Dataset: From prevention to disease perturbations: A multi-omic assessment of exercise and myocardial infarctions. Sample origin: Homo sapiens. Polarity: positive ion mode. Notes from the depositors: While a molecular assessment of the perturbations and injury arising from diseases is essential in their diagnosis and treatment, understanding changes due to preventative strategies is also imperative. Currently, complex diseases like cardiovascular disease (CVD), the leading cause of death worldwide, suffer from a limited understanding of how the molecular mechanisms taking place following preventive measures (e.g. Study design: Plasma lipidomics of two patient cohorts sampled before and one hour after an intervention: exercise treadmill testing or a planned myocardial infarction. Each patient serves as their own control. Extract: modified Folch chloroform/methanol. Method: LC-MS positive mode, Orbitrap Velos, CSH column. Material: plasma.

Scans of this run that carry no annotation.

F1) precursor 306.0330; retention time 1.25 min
306.033 (100), 288.022 (2), 275.986 (4), 265.990 (5), 247.979 (2), 226.886 (2), 164.922 (4), 148.988 (14), 138.993 (27), 120.982 (18)

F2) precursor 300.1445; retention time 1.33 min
283.209 (100), 282.133 (38), 256.089 (15), 254.280 (12), 253.307 (11), 240.271 (11), 225.257 (21), 217.998 (12), 215.093 (40), 213.171 (14), 190.204 (23), 184.178 (14), 168.010 (25), 106.123 (38)

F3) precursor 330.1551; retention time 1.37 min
313.079 (76), 311.866 (94), 295.224 (32), 285.899 (42), 271.947 (23), 270.303 (37), 213.170 (25), 211.100 (38), 207.092 (30), 187.131 (27), 186.150 (100), 170.167 (23), 164.874 (34), 144.988 (48)

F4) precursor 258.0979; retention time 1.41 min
241.198 (57), 240.189 (100), 228.021 (14), 226.843 (10), 217.128 (31), 202.167 (18), 199.969 (8), 198.194 (18), 186.224 (9), 183.926 (9), 173.097 (25), 172.211 (19), 111.146 (14), 95.009 (16)

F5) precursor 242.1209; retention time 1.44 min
227.163 (14), 225.035 (30), 224.023 (100), 206.173 (15), 200.163 (21), 199.089 (13), 182.138 (68), 174.048 (20), 172.177 (32), 169.047 (11), 165.136 (14), 157.033 (15), 124.925 (10), 109.126 (16)

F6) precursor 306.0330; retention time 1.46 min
306.033 (100), 288.022 (2), 275.986 (3), 265.990 (6), 247.980 (1), 226.886 (2), 164.922 (4), 148.988 (12), 138.993 (27), 120.982 (18)

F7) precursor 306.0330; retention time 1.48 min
289.181 (71), 288.251 (100), 287.278 (47), 277.271 (26), 271.178 (13), 269.831 (18), 252.132 (13), 243.085 (31), 221.028 (17), 204.990 (42), 190.133 (14), 187.181 (21), 139.160 (11), 123.096 (24)

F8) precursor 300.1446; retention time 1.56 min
283.290 (100), 277.164 (8), 272.303 (16), 265.014 (27), 255.015 (7), 241.924 (19), 239.278 (26), 218.179 (8), 202.115 (9), 188.206 (9), 180.139 (8), 174.866 (10), 155.087 (10), 134.010 (9)

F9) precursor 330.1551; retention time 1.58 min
313.231 (100), 311.211 (23), 294.005 (28), 288.032 (26), 273.060 (26), 269.823 (57), 244.823 (28), 228.951 (24), 210.924 (42), 207.164 (24), 187.152 (35), 186.125 (88), 171.063 (19), 131.011 (20)

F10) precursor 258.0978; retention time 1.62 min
240.158 (100), 239.096 (13), 226.225 (7), 223.209 (27), 215.999 (23), 214.184 (8), 198.047 (26), 197.102 (8), 186.897 (6), 175.938 (13), 167.024 (8), 136.896 (12), 124.965 (17), 118.131 (15)

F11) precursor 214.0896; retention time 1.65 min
197.045 (21), 196.118 (100), 195.223 (21), 172.870 (6), 172.136 (13), 158.033 (15), 154.158 (14), 153.063 (23), 150.892 (15), 142.140 (18), 139.082 (10), 133.950 (10), 125.066 (7), 120.999 (6)

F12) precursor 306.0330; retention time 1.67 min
306.033 (100), 288.023 (2), 275.986 (3), 265.991 (6), 247.979 (2), 226.886 (2), 164.923 (4), 148.988 (15), 138.993 (26), 120.982 (18)

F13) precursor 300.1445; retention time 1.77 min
283.143 (100), 282.237 (73), 281.125 (11), 272.227 (14), 265.262 (11), 264.160 (10), 254.096 (9), 242.137 (22), 241.167 (10), 238.169 (7), 211.995 (11), 199.098 (17), 172.955 (6), 117.118 (7)

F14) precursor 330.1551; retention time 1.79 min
313.174 (100), 312.196 (87), 288.828 (23), 272.206 (26), 269.757 (40), 267.193 (57), 258.125 (47), 244.913 (44), 213.087 (37), 211.024 (41), 207.187 (36), 187.182 (42), 186.037 (98), 146.954 (27)

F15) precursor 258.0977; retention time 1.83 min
242.290 (9), 241.215 (100), 240.272 (50), 231.278 (8), 222.909 (10), 215.916 (15), 214.131 (23), 213.222 (18), 199.134 (12), 198.014 (12), 186.012 (10), 183.060 (7), 147.909 (7), 128.158 (9)

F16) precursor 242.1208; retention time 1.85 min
225.083 (60), 224.114 (100), 223.076 (9), 205.189 (10), 199.923 (33), 197.896 (11), 182.038 (27), 180.117 (11), 168.206 (17), 157.051 (32), 144.108 (17), 126.148 (22), 109.140 (17), 95.104 (10)

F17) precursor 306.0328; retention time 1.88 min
306.033 (100), 288.021 (2), 275.986 (4), 265.990 (5), 247.980 (2), 226.885 (2), 164.928 (4), 164.923 (4), 148.988 (13), 138.993 (27), 120.982 (20)

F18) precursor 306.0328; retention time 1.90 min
289.244 (100), 288.242 (58), 287.360 (52), 279.088 (46), 271.068 (29), 263.188 (37), 259.228 (40), 249.185 (27), 248.042 (25), 246.240 (40), 243.017 (21), 225.089 (20), 203.974 (37), 186.067 (30)

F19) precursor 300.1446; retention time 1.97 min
291.094 (10), 286.834 (8), 283.341 (100), 282.064 (68), 281.323 (16), 254.190 (25), 243.095 (6), 240.105 (17), 239.144 (5), 197.028 (11), 155.102 (7), 142.872 (4), 137.168 (5), 114.057 (9)

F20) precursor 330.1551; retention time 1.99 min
313.204 (83), 312.243 (52), 271.866 (35), 270.122 (32), 269.216 (21), 267.209 (15), 254.101 (23), 245.012 (22), 242.234 (18), 211.040 (26), 207.071 (18), 187.139 (26), 186.146 (100), 144.934 (41)

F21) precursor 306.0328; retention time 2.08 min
306.033 (100), 288.023 (1), 275.987 (2), 265.990 (3), 247.979 (1), 148.988 (6), 138.993 (12), 120.982 (9)

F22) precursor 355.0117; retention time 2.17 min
337.102 (62), 336.352 (14), 323.030 (11), 311.070 (34), 309.967 (27), 309.004 (100), 297.127 (7), 294.971 (51), 292.925 (31), 279.218 (7), 266.977 (9), 266.191 (10), 247.002 (14), 103.124 (15)

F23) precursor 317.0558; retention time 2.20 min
299.048 (65), 288.859 (44), 273.308 (3), 272.090 (4), 270.998 (100), 257.001 (4), 122.030 (3)

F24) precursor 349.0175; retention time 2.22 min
331.250 (13), 330.316 (3), 316.176 (3), 305.031 (100), 304.098 (9), 261.011 (24), 231.190 (6), 215.046 (7), 188.158 (3)

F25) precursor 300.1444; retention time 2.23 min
283.138 (100), 282.285 (79), 271.949 (6), 271.047 (20), 268.224 (10), 258.290 (5), 255.818 (39), 244.051 (6), 239.165 (6), 228.084 (7), 226.992 (9), 225.966 (4), 198.064 (6), 106.144 (7)

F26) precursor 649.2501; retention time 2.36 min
632.206 (18), 631.154 (51), 617.191 (12), 605.183 (15), 549.154 (29), 531.123 (45), 428.093 (13), 427.099 (15), 349.068 (10), 331.079 (16), 319.162 (10), 301.063 (26), 299.071 (100), 231.080 (11)

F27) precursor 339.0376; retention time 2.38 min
322.263 (18), 321.206 (100), 320.204 (50), 311.059 (17), 307.191 (14), 306.263 (10), 303.331 (15), 302.686 (8), 295.116 (10), 293.021 (14), 281.092 (45), 279.196 (16), 225.246 (9), 219.162 (10)

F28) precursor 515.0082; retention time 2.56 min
268.998 (51), 186.995 (100), 104.992 (31)

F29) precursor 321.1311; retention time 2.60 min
303.072 (63), 302.246 (17), 289.182 (17), 279.090 (15), 277.206 (100), 275.071 (19), 263.225 (13), 261.042 (16), 257.027 (12), 247.156 (11), 238.897 (77), 233.003 (41), 195.058 (10), 187.109 (44)

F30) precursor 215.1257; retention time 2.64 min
198.083 (13), 197.191 (100), 196.144 (26), 186.126 (29), 183.143 (56), 179.104 (22), 173.110 (11), 159.095 (13), 155.111 (38), 154.119 (15), 153.185 (16), 147.071 (16), 137.146 (16), 113.084 (22)

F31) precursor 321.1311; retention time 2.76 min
304.201 (17), 303.154 (100), 289.296 (19), 277.126 (36), 275.236 (21), 263.249 (13), 261.250 (19), 239.049 (23), 233.131 (17), 195.019 (25), 191.061 (17), 187.154 (27), 149.064 (25), 89.118 (20)

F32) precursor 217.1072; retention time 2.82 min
199.104 (99), 173.065 (100), 155.053 (84), 129.009 (9), 111.111 (9)

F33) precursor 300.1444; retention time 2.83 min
283.176 (53), 282.267 (65), 281.152 (17), 269.104 (12), 268.164 (10), 255.275 (11), 241.946 (24), 241.167 (100), 240.050 (26), 239.124 (14), 203.961 (10), 203.227 (38), 179.195 (13), 168.167 (15)

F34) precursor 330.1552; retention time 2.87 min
313.138 (100), 312.219 (98), 311.273 (67), 298.261 (31), 297.095 (22), 295.245 (27), 288.172 (23), 270.225 (37), 269.175 (21), 258.132 (21), 257.118 (30), 252.994 (22), 252.023 (25), 186.106 (53)

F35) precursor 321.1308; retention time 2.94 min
304.289 (15), 303.216 (100), 302.266 (21), 289.154 (10), 285.118 (11), 277.172 (18), 275.076 (24), 263.204 (15), 261.165 (18), 195.220 (45), 192.892 (16), 191.066 (11), 171.142 (13), 122.113 (12)

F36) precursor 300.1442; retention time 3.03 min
283.241 (72), 282.191 (100), 281.280 (51), 272.247 (51), 271.264 (55), 268.252 (32), 255.188 (35), 253.213 (18), 241.199 (88), 229.203 (41), 228.118 (19), 211.162 (41), 210.225 (85), 99.089 (54)

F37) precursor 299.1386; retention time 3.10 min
282.263 (33), 281.174 (100), 280.205 (18), 271.130 (94), 263.201 (12), 257.916 (9), 257.025 (11), 255.107 (28), 253.188 (56), 239.150 (30), 225.081 (8), 210.160 (35), 199.118 (32), 197.220 (9)

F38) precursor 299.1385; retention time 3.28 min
282.274 (31), 281.214 (100), 271.214 (14), 267.295 (32), 257.274 (17), 256.200 (27), 253.185 (46), 243.263 (20), 241.161 (22), 239.181 (19), 236.008 (9), 199.046 (46), 187.092 (11), 99.113 (10)

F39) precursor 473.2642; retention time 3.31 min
456.204 (22), 455.100 (100), 445.131 (8), 437.042 (17), 428.714 (16), 424.202 (7), 415.045 (52), 413.407 (9), 387.934 (20), 307.127 (13), 283.256 (8), 278.228 (10), 241.148 (7), 171.187 (8)

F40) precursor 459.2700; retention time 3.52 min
450.337 (36), 442.193 (26), 441.285 (100), 427.240 (26), 423.337 (20), 415.152 (38), 403.255 (24), 400.934 (41), 399.094 (50), 377.084 (20), 365.178 (19), 361.122 (16), 347.225 (15), 339.197 (15)

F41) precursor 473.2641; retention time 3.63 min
463.357 (22), 455.281 (73), 431.359 (17), 429.436 (19), 415.221 (100), 413.111 (19), 399.447 (14), 390.912 (15), 376.091 (8), 306.900 (11), 298.859 (21), 261.253 (18), 255.230 (18), 212.928 (25)

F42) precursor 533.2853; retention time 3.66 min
525.399 (3), 522.105 (5), 515.355 (18), 514.441 (5), 501.218 (100), 497.311 (4), 475.239 (17), 473.031 (10), 470.000 (6), 469.216 (78), 443.121 (21), 415.037 (4), 397.322 (5), 259.174 (3)

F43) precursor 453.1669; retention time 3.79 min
444.181 (14), 436.193 (14), 435.357 (100), 434.689 (34), 418.407 (8), 417.186 (14), 407.302 (9), 396.153 (8), 395.233 (33), 394.421 (10), 393.083 (14), 371.069 (10), 333.226 (7), 210.205 (13)

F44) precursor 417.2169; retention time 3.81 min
296.070 (16), 295.089 (9), 278.077 (4), 277.065 (4), 132.990 (6), 126.987 (7), 120.048 (64), 119.072 (100), 91.063 (4)

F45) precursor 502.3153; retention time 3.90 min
502.322 (100), 494.218 (9), 457.027 (8), 407.052 (8), 174.158 (9), 142.829 (7), 131.134 (10), 119.085 (74), 95.083 (8)

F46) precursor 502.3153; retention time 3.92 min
493.703 (19), 485.412 (53), 484.200 (10), 483.435 (8), 466.198 (3), 458.794 (3), 458.186 (5), 457.009 (4), 415.161 (100), 119.098 (3)

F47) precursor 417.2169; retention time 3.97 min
296.051 (18), 295.086 (10), 278.118 (5), 277.139 (3), 134.001 (3), 133.030 (6), 127.008 (9), 120.047 (60), 119.057 (100), 91.114 (3)

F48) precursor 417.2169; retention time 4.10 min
296.111 (17), 295.086 (9), 278.149 (5), 277.108 (3), 134.043 (3), 133.044 (6), 126.996 (8), 120.068 (63), 119.096 (100), 91.066 (5)

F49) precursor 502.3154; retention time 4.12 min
485.368 (21), 484.325 (3), 415.139 (100), 295.118 (4), 119.108 (3)

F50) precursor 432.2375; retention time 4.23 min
415.298 (100), 414.336 (18), 413.279 (3), 396.407 (17)

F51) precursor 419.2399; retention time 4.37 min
410.766 (18), 402.398 (35), 401.295 (100), 400.342 (31), 387.393 (18), 383.940 (16), 383.211 (25), 361.367 (18), 358.918 (20), 302.966 (17), 293.157 (23), 275.205 (51), 149.078 (27), 120.079 (31)

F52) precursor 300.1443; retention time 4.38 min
283.908 (12), 283.243 (38), 282.192 (100), 281.334 (24), 280.091 (10), 254.315 (9), 242.255 (26), 240.113 (13), 225.127 (8), 223.188 (13), 211.207 (15), 199.076 (10), 195.195 (49), 134.090 (11)

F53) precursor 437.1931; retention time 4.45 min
428.330 (14), 420.419 (27), 419.330 (100), 418.318 (12), 402.235 (9), 401.402 (10), 396.092 (8), 393.170 (8), 379.128 (13), 377.096 (15), 303.140 (41), 228.142 (27), 227.071 (14), 210.181 (92)

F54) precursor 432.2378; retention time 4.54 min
415.231 (71), 414.278 (67), 413.289 (7), 396.344 (100), 395.264 (4), 390.991 (4), 387.018 (11), 378.287 (6), 374.403 (3), 372.133 (4), 368.342 (4), 322.991 (4), 321.007 (6)

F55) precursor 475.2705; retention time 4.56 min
458.167 (28), 457.464 (100), 456.656 (40), 443.388 (12), 439.406 (25), 416.348 (36), 414.898 (42), 412.297 (12), 403.063 (9), 377.249 (12), 357.162 (21), 327.875 (10), 285.312 (10), 215.198 (18)

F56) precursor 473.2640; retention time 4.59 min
456.359 (23), 455.258 (100), 454.501 (19), 441.348 (13), 437.369 (21), 417.274 (9), 415.320 (31), 413.350 (15), 411.314 (7), 401.358 (8), 387.931 (10), 377.380 (21), 329.120 (16), 322.981 (7)

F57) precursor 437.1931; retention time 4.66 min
437.197 (97), 420.317 (27), 419.380 (100), 418.652 (12), 402.371 (6), 396.160 (11), 395.356 (19), 379.087 (6), 377.010 (14), 324.991 (7), 303.177 (23), 228.193 (34), 227.200 (16), 210.209 (63)

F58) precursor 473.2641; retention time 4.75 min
456.218 (5), 455.209 (100), 437.291 (24), 427.463 (5), 417.319 (4), 415.108 (12), 414.157 (4), 413.133 (19), 391.120 (5), 371.214 (10), 357.256 (5), 329.271 (6), 317.238 (4), 306.976 (7)

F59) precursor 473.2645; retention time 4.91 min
456.346 (11), 455.301 (100), 454.410 (15), 437.221 (42), 427.667 (10), 415.014 (23), 412.855 (9), 391.083 (8), 379.362 (6), 377.263 (11), 371.108 (10), 365.307 (10), 357.261 (14), 329.238 (14)

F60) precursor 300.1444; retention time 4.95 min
283.281 (28), 282.195 (38), 272.135 (6), 271.300 (5), 270.211 (6), 257.307 (5), 244.067 (100), 242.002 (6), 240.915 (5), 240.051 (7), 212.135 (6), 200.076 (5), 177.228 (6), 168.138 (5)

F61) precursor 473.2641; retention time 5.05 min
456.434 (12), 455.299 (100), 454.377 (18), 441.253 (13), 437.278 (30), 429.310 (14), 427.267 (13), 415.132 (24), 414.288 (16), 413.349 (24), 412.312 (14), 380.380 (20), 371.238 (24), 357.164 (23)

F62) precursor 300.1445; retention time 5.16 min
283.211 (100), 282.281 (91), 272.160 (23), 271.108 (31), 267.040 (25), 259.127 (12), 257.297 (12), 244.158 (70), 241.924 (14), 240.188 (19), 224.165 (9), 205.260 (12), 199.010 (10), 76.054 (16)

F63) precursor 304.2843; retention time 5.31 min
287.219 (45), 286.290 (29), 256.253 (25), 122.071 (100), 118.064 (10), 85.071 (5), 74.069 (10)

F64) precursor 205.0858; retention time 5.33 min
205.086 (100), 159.829 (5), 149.018 (7), 116.983 (5)

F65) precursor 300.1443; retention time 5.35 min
283.182 (100), 282.135 (73), 272.127 (16), 271.339 (11), 270.285 (13), 268.297 (21), 257.952 (11), 256.206 (12), 254.255 (21), 215.231 (13), 211.120 (16), 181.950 (13), 131.951 (11), 123.151 (25)

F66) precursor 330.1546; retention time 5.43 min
313.209 (27), 312.335 (100), 298.231 (6), 292.226 (6), 274.070 (11), 273.243 (5), 272.329 (14), 271.725 (8), 270.319 (18), 258.134 (7), 253.056 (6), 244.985 (6), 187.168 (11), 186.128 (21)

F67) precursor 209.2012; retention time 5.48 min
191.090 (100), 167.111 (52), 163.147 (3), 153.161 (3), 149.006 (78), 139.186 (10)

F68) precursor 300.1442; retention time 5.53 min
283.277 (48), 282.202 (100), 271.249 (8), 268.298 (10), 265.110 (9), 258.893 (9), 244.253 (9), 243.059 (8), 240.066 (36), 239.015 (5), 211.051 (6), 199.233 (5), 176.005 (5), 132.105 (20)

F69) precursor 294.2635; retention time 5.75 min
269.212 (48), 238.108 (100), 149.067 (47), 128.954 (62)

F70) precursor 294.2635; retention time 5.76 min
277.230 (100), 276.223 (30), 252.985 (3), 251.041 (3), 238.085 (4), 224.260 (4), 221.210 (16), 170.215 (7)

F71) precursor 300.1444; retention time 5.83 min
283.288 (100), 282.235 (94), 281.254 (10), 268.206 (11), 264.137 (15), 259.032 (11), 244.136 (11), 239.982 (44), 202.164 (17), 199.124 (44), 197.226 (15), 187.151 (10), 168.023 (19), 123.103 (9)

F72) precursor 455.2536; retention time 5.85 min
438.322 (8), 437.247 (44), 419.114 (12), 411.210 (3), 397.210 (10), 395.304 (17), 356.315 (24), 355.679 (100), 347.149 (10), 339.212 (3), 325.238 (4), 315.147 (3), 295.844 (3), 228.141 (14)

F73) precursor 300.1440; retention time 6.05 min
283.250 (45), 282.258 (100), 281.176 (13), 272.276 (7), 268.280 (9), 267.193 (8), 263.161 (7), 262.016 (8), 258.231 (10), 254.144 (14), 244.281 (8), 240.114 (13), 199.130 (9), 106.111 (5)

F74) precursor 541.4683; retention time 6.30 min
482.236 (3), 477.417 (3), 451.389 (41), 419.363 (77), 402.337 (100), 385.310 (46), 384.326 (28), 367.300 (11), 276.232 (5)

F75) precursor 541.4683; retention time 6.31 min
509.365 (52), 477.425 (12), 451.364 (23), 419.339 (100)

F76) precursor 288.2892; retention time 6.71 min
271.227 (18), 270.252 (100), 106.050 (15)

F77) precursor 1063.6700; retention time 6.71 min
544.339 (41), 526.329 (8), 520.340 (40), 502.329 (9), 484.252 (4), 483.248 (4), 258.111 (3), 184.073 (100), 104.107 (57)

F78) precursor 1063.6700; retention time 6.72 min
647.467 (23), 623.442 (20), 558.365 (5), 544.354 (100), 543.404 (14), 542.388 (8), 534.410 (5), 526.335 (14), 520.334 (80), 502.357 (14)

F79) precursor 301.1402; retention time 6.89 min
284.169 (10), 283.140 (100), 282.286 (14), 273.306 (11), 265.273 (17), 259.157 (23), 255.298 (49), 254.083 (10), 245.138 (19), 241.163 (23), 240.266 (29), 226.953 (11), 173.162 (54), 159.187 (9)

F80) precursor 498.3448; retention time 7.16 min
480.347 (37), 479.379 (100), 186.076 (10), 185.051 (28), 184.106 (79)

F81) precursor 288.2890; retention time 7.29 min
270.281 (19), 106.070 (100), 88.108 (19)

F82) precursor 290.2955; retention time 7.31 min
288.321 (20), 271.299 (29), 107.070 (36), 106.054 (100), 89.064 (8), 88.078 (24), 70.047 (7)

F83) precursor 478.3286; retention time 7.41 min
478.335 (82), 420.151 (10), 419.296 (100)

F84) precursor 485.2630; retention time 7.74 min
476.072 (11), 468.441 (4), 467.393 (65), 466.385 (10), 449.455 (5), 441.274 (52), 425.345 (4), 361.302 (35), 359.288 (4), 339.312 (97), 285.273 (7), 284.170 (5), 146.924 (100)

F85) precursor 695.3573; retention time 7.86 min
639.350 (21), 618.272 (8), 454.169 (8), 363.142 (8), 325.216 (10), 320.832 (10), 308.265 (28), 307.264 (20), 273.920 (7), 242.773 (8), 185.078 (9), 184.073 (100), 108.972 (7), 104.107 (12)

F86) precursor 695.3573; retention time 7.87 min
678.410 (100), 677.531 (56), 658.816 (10), 639.368 (46), 637.510 (13), 635.577 (19), 592.212 (16), 571.903 (9), 544.182 (12), 533.444 (13), 320.896 (10), 308.283 (17), 307.174 (22), 184.098 (22)

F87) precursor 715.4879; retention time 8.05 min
698.594 (38), 697.490 (54), 696.756 (23), 679.392 (56), 658.239 (23), 657.425 (92), 656.440 (23), 655.398 (100), 641.537 (11), 633.446 (12), 630.490 (21), 626.369 (10), 617.301 (19), 595.453 (17)

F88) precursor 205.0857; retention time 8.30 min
115.151 (100)

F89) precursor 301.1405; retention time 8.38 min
301.143 (100), 282.280 (25), 273.298 (5), 272.295 (65), 90.055 (3)

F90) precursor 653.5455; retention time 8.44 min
651.401 (25), 635.402 (69), 621.444 (46), 511.261 (13), 449.275 (13), 375.182 (19), 373.195 (100), 373.157 (60), 371.175 (25), 355.157 (17), 341.207 (29), 310.281 (27), 309.281 (25), 184.074 (13)

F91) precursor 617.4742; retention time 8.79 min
617.471 (100), 599.601 (5), 339.206 (85), 337.231 (63), 335.246 (3)
